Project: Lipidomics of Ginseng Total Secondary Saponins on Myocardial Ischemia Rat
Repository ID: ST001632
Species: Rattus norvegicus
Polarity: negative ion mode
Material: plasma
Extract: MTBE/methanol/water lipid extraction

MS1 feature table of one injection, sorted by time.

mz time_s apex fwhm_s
860.126 820 3.2e3 6
859.369 820 3.1e3 7
860.059 820 3.1e3 6
860.111 820 3.1e3 7
859.386 820 3.0e3 7
860.085 820 2.9e3 4
860.930 820 2.9e3 6
859.260 820 2.8e3 6
830.563 820 2.7e3 37
860.996 820 2.7e3 7
861.020 820 2.5e3 5
860.956 820 2.5e3 5
859.192 820 2.4e3 6
859.171 820 2.4e3 8
859.095 820 2.2e3 6
859.243 820 2.1e3 6
859.216 820 2.1e3 8
861.044 820 2.1e3 6
826.537 820 1.9e3 20
860.985 820 1.9e3 6
860.974 820 1.8e3 5
861.140 820 1.7e3 6
859.145 820 1.7e3 6
861.056 820 1.4e3 6
861.009 820 1.4e3 4
930.689 821 5.7e3 10
859.900 821 4.8e3 7
859.972 821 3.2e3 8
860.099 821 2.9e3 6
859.319 821 2.6e3 6
859.345 821 2.4e3 6
859.286 821 2.3e3 7
857.200 821 2.2e3 6
860.301 821 2.0e3 7
859.154 821 1.6e3 7
620.599 822 5.9e3 4
933.626 822 4.5e3 9
888.715 822 3.8e3 9
861.066 822 2.6e3 4
859.273 822 1.6e3 8
966.691 823 2.8e3 7
934.642 824 3.5e3 5
748.570 824 2.1e3 11
900.708 824 1.7e3 5
771.640 825 4.1e3 5
832.611 825 2.4e3 32
1027.221 826 1.1e3 5
828.580 827 3.1e3 27
832.664 827 2.2e3 8
957.670 828 4.6e3 7
694.636 828 4.0e3 4
929.696 828 1.6e3 7
1009.684 829 5.7e3 8
912.719 829 4.3e3 4
813.687 829 4.2e3 7
984.745 829 4.1e3 5
958.689 829 3.7e3 7
436.859 829 2.2e3 10
999.655 830 4.0e3 5
921.638 830 3.8e3 5
948.658 830 2.9e3 4
874.662 830 2.9e3 9
1010.761 830 2.7e3 7
780.635 830 2.7e3 7
874.612 831 9.2e2 5
748.608 832 4.4e3 5
696.607 832 3.4e3 4
856.665 832 1.3e3 5
678.501 832 1.2e3 15
890.683 834 4.4e3 5
871.583 834 1.7e3 16
610.419 834 1.5e3 13
916.704 835 5.1e3 9
742.500 836 2.9e3 32
847.648 836 1.9e3 15
802.540 836 1.2e3 11
857.613 837 1.5e3 17
832.597 838 2.1e3 15
804.565 839 2.7e3 12
895.553 840 1.8e3 9
826.518 840 1.0e3 13
778.562 841 2.3e3 9
694.601 842 3.3e3 7
716.634 842 3.2e3 5
925.665 842 2.6e3 8
845.568 842 2.6e3 14
955.713 843 4.9e3 7
877.697 843 3.4e3 7
710.622 843 3.1e3 5
744.423 843 2.3e3 12
695.657 843 2.2e3 5
942.816 845 3.7e3 4
717.478 845 3.1e3 7
843.552 845 2.0e3 4
884.521 845 1.3e3 14
698.418 847 2.6e3 21
1012.777 849 4.7e3 4
714.462 850 1.3e3 12
696.652 851 6.0e3 7
740.678 853 3.4e3 7
829.582 853 2.4e3 46
1102.238 853 1.9e3 4
610.419 854 1.6e3 17
776.640 855 2.9e3 5
895.550 855 1.5e3 9
833.612 857 1.6e3 12
923.585 859 2.2e3 56
847.649 860 1.0e3 7
568.363 861 1.3e3 20
792.495 861 9.4e2 14
778.563 862 1.9e3 25
870.549 863 3.4e3 59
1014.794 865 2.7e3 10
856.665 869 2.1e3 23
713.642 871 1.4e3 5
964.777 872 2.0e3 8
941.640 872 1.8e3 9
858.712 873 1.8e3 5
847.584 875 1.8e3 38
847.648 875 1.5e3 10
848.651 877 1.8e3 8
894.549 878 3.9e3 19
857.614 878 2.1e3 5
817.537 881 1.6e3 19
985.798 882 4.5e3 7
895.553 882 2.0e3 24
858.713 884 2.9e3 8
831.662 884 2.1e3 27
1174.254 884 1.9e3 7
899.584 885 2.1e3 26
601.394 885 1.7e3 10
884.521 886 1.5e3 7
1016.810 887 1.9e3 7
833.646 888 2.8e3 7
941.638 888 1.7e3 5
927.682 889 1.2e3 12
965.733 892 3.7e3 13
819.552 892 2.9e3 36
871.552 893 1.8e3 16
846.679 893 1.4e3 22
947.737 894 3.8e3 8
940.708 895 1.8e3 7
963.723 896 4.5e3 7
922.582 896 3.6e3 21
851.565 897 4.7e3 24
840.533 897 1.2e3 7
816.533 898 3.7e3 28
838.595 899 4.1e3 73
849.665 899 2.2e3 9
844.565 900 4.2e3 45
828.565 901 1.4e3 13
828.580 902 3.1e3 27
802.541 902 9.6e2 10
427.296 902 8.9e2 10
939.725 904 5.5e3 8
949.752 904 3.6e3 7
747.567 905 4.8e3 92
677.498 905 4.2e3 55
778.561 905 2.7e3 10
870.549 906 3.5e3 19
820.565 906 2.9e3 30
913.707 907 4.9e3 8
568.363 907 2.3e3 35
857.614 907 1.7e3 24
846.559 907 1.6e3 19
845.568 908 3.3e3 28
923.585 908 1.9e3 19
418.293 908 9.6e2 13
610.420 909 1.9e3 14
1013.830 910 5.1e3 8
600.391 910 4.1e3 10
840.533 910 1.9e3 19
940.649 910 1.8e3 11
836.568 910 1.4e3 9
828.555 913 5.6e3 11
819.552 914 3.0e3 16
791.490 914 1.2e3 8
939.644 916 4.0e3 8
792.533 916 3.6e3 12
966.743 917 4.8e3 8
941.639 917 1.3e3 8
804.564 918 2.0e3 25
832.611 919 1.9e3 26
880.610 919 1.9e3 15
949.753 920 4.1e3 5
829.582 920 2.0e3 11
889.708 921 5.9e3 10
861.701 921 1.7e3 8
916.726 922 3.6e3 8
610.419 922 1.9e3 15
847.584 924 1.8e3 20
898.581 925 3.1e3 38
871.583 925 2.0e3 38
678.502 925 1.7e3 22
941.642 925 1.5e3 7
951.679 925 1.1e3 12
793.537 927 2.8e3 10
829.558 927 2.0e3 5
977.840 928 2.4e3 8
857.615 929 1.7e3 44
872.588 929 1.2e3 9
968.759 930 1.9e3 5
847.647 930 1.5e3 13
941.739 931 2.9e3 7
895.552 933 2.2e3 9
828.576 934 2.5e3 17
600.391 936 5.4e3 19
791.492 937 1.4e3 15
871.553 940 1.6e3 27
778.561 940 1.5e3 14
940.648 941 2.3e3 14
976.837 942 4.0e3 10
939.644 944 5.0e3 25
627.409 944 2.5e3 7
601.394 945 2.4e3 11
413.279 945 9.7e2 11
856.597 952 2.3e3 11
901.752 953 6.0e3 8
918.743 953 4.2e3 10
829.582 953 1.8e3 21
831.663 954 1.1e3 5
917.740 955 2.1e3 8
950.677 956 3.3e3 16
832.596 956 1.8e3 9
844.565 957 4.1e3 15
847.583 957 1.6e3 13
894.549 959 3.6e3 17
828.569 959 2.4e3 9
843.552 959 1.7e3 7
968.824 960 5.3e3 8
821.568 960 1.2e3 10
857.615 964 1.1e3 9
713.456 966 1.5e3 20
791.491 968 1.5e3 7
836.566 969 1.0e3 23
941.640 970 2.1e3 16
855.580 975 9.7e2 5
828.572 976 3.0e3 14
627.410 976 2.8e3 14
601.394 976 2.6e3 21
1121.925 977 4.0e3 14
829.560 978 4.7e3 30
1095.910 978 4.0e3 8
717.478 978 2.0e3 10
413.280 978 1.5e3 10
855.662 978 1.3e3 10
854.579 979 4.6e3 23
968.824 979 4.0e3 9
904.576 979 2.8e3 17
1004.868 980 2.0e3 5
952.836 982 5.2e3 9
969.827 982 3.0e3 10
856.597 982 1.8e3 15
899.585 982 1.5e3 21
820.566 986 2.0e3 25
871.584 986 1.4e3 7
856.613 988 1.7e3 11
855.661 988 1.6e3 19
844.565 989 3.4e3 11
678.501 989 1.7e3 10
418.293 989 1.4e3 7
821.568 990 1.2e3 12
819.552 991 2.2e3 15
879.597 991 1.5e3 20
829.582 992 1.2e3 16
830.564 999 1.8e3 37
845.568 999 1.6e3 17
856.613 1000 1.5e3 5
884.520 1000 1.2e3 7
997.858 1002 4.1e3 8
831.660 1006 1.4e3 9
805.581 1007 2.2e3 26
856.598 1008 1.6e3 16
805.411 1010 1.8e3 13
845.677 1011 1.3e3 11
930.853 1015 2.0e3 14
1123.942 1017 5.4e3 12
714.463 1018 1.1e3 10
956.868 1019 4.7e3 10
994.884 1021 4.6e3 11
997.858 1021 2.9e3 9
1098.929 1021 1.8e3 10
1124.944 1022 3.6e3 12
610.420 1022 1.6e3 30
855.580 1022 1.4e3 9
970.839 1023 5.4e3 11
1097.925 1026 3.5e3 11
828.581 1028 1.9e3 35
870.549 1031 1.6e3 13
856.597 1031 1.3e3 5
792.533 1034 1.5e3 21
856.612 1034 1.2e3 7
894.548 1036 2.6e3 12
844.565 1037 1.6e3 12
714.461 1037 1.0e3 14
602.388 1038 2.9e3 8
678.501 1038 1.5e3 7
994.884 1043 3.3e3 10
922.582 1046 2.3e3 28
713.440 1046 1.0e3 5
713.456 1047 1.7e3 27
828.571 1049 3.3e3 43
852.578 1050 2.3e3 13
904.576 1051 2.6e3 24
725.509 1056 2.3e3 67
870.550 1056 2.0e3 13
816.534 1056 1.4e3 9
855.582 1058 1.9e3 33
898.582 1059 1.7e3 9
830.564 1060 1.6e3 7
627.385 1060 7.5e2 11
894.549 1061 2.2e3 4
713.457 1063 1.9e3 17
857.612 1063 7.5e2 12
1125.956 1065 3.6e3 10
941.640 1065 2.4e3 20
858.679 1065 2.0e3 22
852.579 1065 1.9e3 14
871.583 1069 1.3e3 9
791.491 1071 2.5e3 30
792.533 1071 1.6e3 20
844.564 1076 1.4e3 7
855.581 1077 2.1e3 31
717.478 1080 2.2e3 10
413.279 1080 1.7e3 65
714.459 1084 1.0e3 10
819.550 1085 1.2e3 10
879.597 1086 1.7e3 16
886.554 1086 1.6e3 9
898.582 1087 1.4e3 22
836.569 1088 1.4e3 9
894.549 1092 1.7e3 40
828.570 1093 4.1e3 12
610.419 1093 1.4e3 17
905.579 1093 1.2e3 7
852.578 1094 2.0e3 19
713.457 1097 1.4e3 24
844.565 1098 1.5e3 20
816.533 1099 1.1e3 8
602.388 1100 2.8e3 32
941.640 1105 2.5e3 11
805.411 1107 2.0e3 60
858.681 1107 1.7e3 13
829.583 1107 1.1e3 10
830.563 1108 1.6e3 20
717.478 1111 1.9e3 20
884.520 1112 1.3e3 7
870.550 1112 1.1e3 7
713.456 1113 1.2e3 20
418.293 1115 7.6e2 12
601.394 1117 2.6e3 27
966.663 1118 1.8e3 13
852.578 1122 1.9e3 23
791.491 1125 1.1e3 7
736.480 1127 1.4e3 8
828.582 1127 9.3e2 12
922.582 1129 1.5e3 19
884.517 1129 1.3e3 8
725.509 1135 1.9e3 10
855.581 1139 1.5e3 11
713.457 1140 2.0e3 5
790.583 1143 1.2e3 5
791.491 1144 1.9e3 20
747.567 1145 3.3e3 4
870.551 1147 2.4e3 8
830.563 1147 1.5e3 32
860.696 1147 1.5e3 14
905.580 1147 1.2e3 12
713.441 1148 1.0e3 12
852.579 1150 1.9e3 5
790.582 1152 1.3e3 4
879.597 1153 1.8e3 4
713.458 1158 1.9e3 14
826.535 1158 9.6e2 11
830.563 1159 1.7e3 12
852.579 1162 1.6e3 17
855.582 1167 1.6e3 13
894.549 1168 2.0e3 49
879.597 1168 1.7e3 13
792.533 1168 1.2e3 7
805.580 1170 9.0e2 5
610.420 1174 1.6e3 15
858.681 1175 2.4e3 7
886.553 1175 9.5e2 7
844.565 1177 1.8e3 8
736.481 1177 1.7e3 5
941.640 1179 1.9e3 13
852.577 1182 2.0e3 7
413.279 1182 1.6e3 51
898.581 1186 1.2e3 19
830.563 1190 1.9e3 21
844.566 1193 1.5e3 11
628.413 1193 1.1e3 9
855.582 1194 1.9e3 23
713.456 1195 9.7e2 9
678.502 1197 1.9e3 13
805.581 1203 1.7e3 11
805.411 1203 1.7e3 43
855.659 1203 1.1e3 7
725.510 1205 2.7e3 48
